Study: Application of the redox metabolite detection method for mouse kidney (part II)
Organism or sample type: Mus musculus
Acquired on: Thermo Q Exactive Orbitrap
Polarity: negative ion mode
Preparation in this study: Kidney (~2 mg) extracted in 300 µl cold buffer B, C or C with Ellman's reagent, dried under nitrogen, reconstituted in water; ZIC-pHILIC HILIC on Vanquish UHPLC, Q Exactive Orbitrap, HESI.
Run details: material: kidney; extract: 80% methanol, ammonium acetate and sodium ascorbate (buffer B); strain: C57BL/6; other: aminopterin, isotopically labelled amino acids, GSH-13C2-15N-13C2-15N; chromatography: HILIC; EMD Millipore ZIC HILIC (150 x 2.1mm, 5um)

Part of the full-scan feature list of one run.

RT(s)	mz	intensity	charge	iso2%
933	116.924	6.5e4	-	-
934	146.025	5.8e4	-	-
934	238.889	5.3e4	-	-
934	117.056	4.7e4	-	-
934	197.903	4.6e4	-	-
936	154.947	1.2e5	-	-
936	103.040	5.5e4	-	-
936	145.123	5.2e4	-	-
937	89.024	3.5e5	-	-
937	96.977	1.5e5	-	-
937	87.009	1.1e5	-	-
937	241.060	6.8e4	-	-
937	111.009	6.8e4	-	-
942	116.924	5.4e4	-	-
942	134.047	5.1e4	-	-
943	169.123	5.2e4	-	-
946	111.045	5.0e4	-	-
946	294.831	4.6e4	-	-
948	194.940	8.0e4	-	-
948	179.056	7.3e4	-	-
948	116.080	4.7e4	-	-
949	118.927	2.4e5	-	-
949	154.947	1.1e5	-	-
951	94.993	4.1e5	-	-
951	96.977	1.5e5	-	-
952	122.033	4.8e4	-	-
954	200.174	4.7e4	-	-
955	276.932	6.6e4	-	-
955	241.145	5.1e4	-	-
955	188.955	4.8e4	-	-
957	89.024	3.3e5	-	-
957	306.897	5.0e4	-	-
957	148.962	4.6e4	-	-
961	143.035	5.8e4	-	-
964	107.050	5.4e4	-	-
966	117.056	4.8e4	-	-
966	116.933	4.6e4	-	-
967	94.993	4.0e5	-	-
967	290.894	7.5e4	-	-
967	187.061	6.0e4	-	-
